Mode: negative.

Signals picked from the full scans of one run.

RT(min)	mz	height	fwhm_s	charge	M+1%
4.90	163.040	7.2e1	3	-	-
4.90	239.059	6.2e1	4	-	-
4.90	223.511	5.6e1	2	-	-
4.90	748.061	5.2e1	4	-	-
4.90	770.037	4.4e1	3	-	-
4.90	1058.185	3.9e1	4	-	-
4.90	393.988	3.8e1	3	-	-
4.90	1077.127	3.1e1	4	-	-
4.90	226.069	2.5e1	3	-	-
4.90	135.048	2.0e1	4	-	-
4.90	178.063	7.1e1	9	-	-
4.90	338.066	6.9e1	5	-	-
4.90	166.061	6.1e1	5	-	-
4.90	421.995	6.0e1	8	-	-
4.90	499.914	5.5e1	7	-	-
4.90	207.030	5.2e1	3	-	-
4.90	738.070	4.9e1	5	-	-
4.90	484.994	4.8e1	5	-	-
4.90	395.975	4.1e1	7	-	-
4.90	1126.065	3.9e1	3	1	77
4.90	1076.162	3.8e1	4	-	-
4.90	749.084	3.5e1	4	-	-
4.90	151.037	3.3e1	4	-	-
4.90	780.048	3.2e1	4	-	-
4.90	203.070	3.0e1	4	-	-
4.90	750.047	2.7e1	4	-	-
4.90	1042.196	2.7e1	4	-	-
4.90	467.930	2.6e1	4	-	-
4.90	168.837	2.6e1	4	-	-
4.90	696.154	2.4e1	3	-	-
4.91	563.142	4.2e1	6	-	-
4.91	699.113	3.3e1	7	-	-
4.91	489.954	2.6e1	5	-	-
4.91	617.066	2.5e1	3	-	-
4.91	1042.173	2.3e1	6	-	-
4.91	397.965	2.1e1	3	-	-
4.91	115.920	1.7e1	14	-	-
4.92	357.135	5.7e1	8	-	-
4.92	518.144	4.8e1	8	-	-
4.92	501.915	4.5e1	8	-	-
4.92	719.247	3.4e1	4	-	-
4.92	777.063	3.1e1	6	-	-
4.92	832.991	3.0e1	4	1	43
4.92	716.051	2.9e1	4	-	-
4.92	715.076	2.0e1	6	-	-
4.92	539.120	1.8e1	6	-	-
4.92	153.050	1.7e1	5	-	-
4.92	697.132	1.4e1	3	-	-
4.92	576.819	1.2e1	4	-	-
4.92	767.319	1.1e1	4	-	-
4.93	455.031	4.9e1	3	-	-
4.93	447.131	4.2e1	4	-	-
4.93	823.304	3.7e1	4	-	-
4.93	463.144	3.1e1	4	-	-
4.93	384.987	1.6e1	5	-	-
4.94	848.992	2.5e1	5	-	-
4.94	763.048	1.5e1	6	-	-
4.95	766.028	3.8e1	6	-	-
4.95	351.156	3.2e1	3	-	-
4.95	753.228	2.5e1	3	-	-
4.95	537.336	2.2e1	3	-	-
4.95	579.134	2.2e1	4	-	-
4.96	356.100	2.5e1	3	-	-
4.96	509.914	9.4e0	3	-	-
4.96	617.052	3.4e1	5	-	-
4.97	420.987	6.2e1	3	-	-
4.97	737.068	4.9e1	5	-	-
4.97	729.075	4.1e1	4	-	-
4.97	437.971	3.7e1	4	-	-
4.97	466.941	2.7e1	4	-	-
4.97	748.052	2.2e1	4	-	-
4.97	865.202	1.8e1	4	-	-
4.98	143.952	4.1e1	5	-	-
4.98	770.035	3.4e1	4	-	-
4.98	785.999	3.0e1	4	1	74
4.98	1070.120	2.8e1	4	-	-
4.98	787.979	2.2e1	4	-	-
4.98	947.255	1.8e1	4	-	-
4.98	1128.086	1.6e1	3	-	-
4.98	1286.352	1.5e1	3	-	-
4.98	784.180	1.0e1	3	-	-
4.99	396.974	4.7e1	4	-	-
4.99	187.940	4.1e1	5	-	-
4.99	633.201	4.0e1	5	-	-
4.99	340.082	3.5e1	4	-	-
4.99	467.937	2.9e1	2	-	-
4.99	231.932	2.3e1	5	-	-
4.99	738.054	1.8e1	3	-	-
4.99	526.997	1.7e1	3	-	-
4.99	814.974	1.5e1	5	-	-
4.99	430.967	1.4e1	6	-	-
5.00	539.235	1.6e1	3	-	-
5.00	1096.119	1.0e1	3	-	-
5.01	469.211	2.1e1	5	-	-
5.01	726.044	1.1e1	6	-	-
5.02	447.122	2.9e1	4	-	-
5.02	807.307	1.9e1	4	-	-
5.02	537.327	1.7e1	5	-	-
5.02	1065.344	1.3e1	3	-	-
5.02	433.111	1.0e1	3	-	-
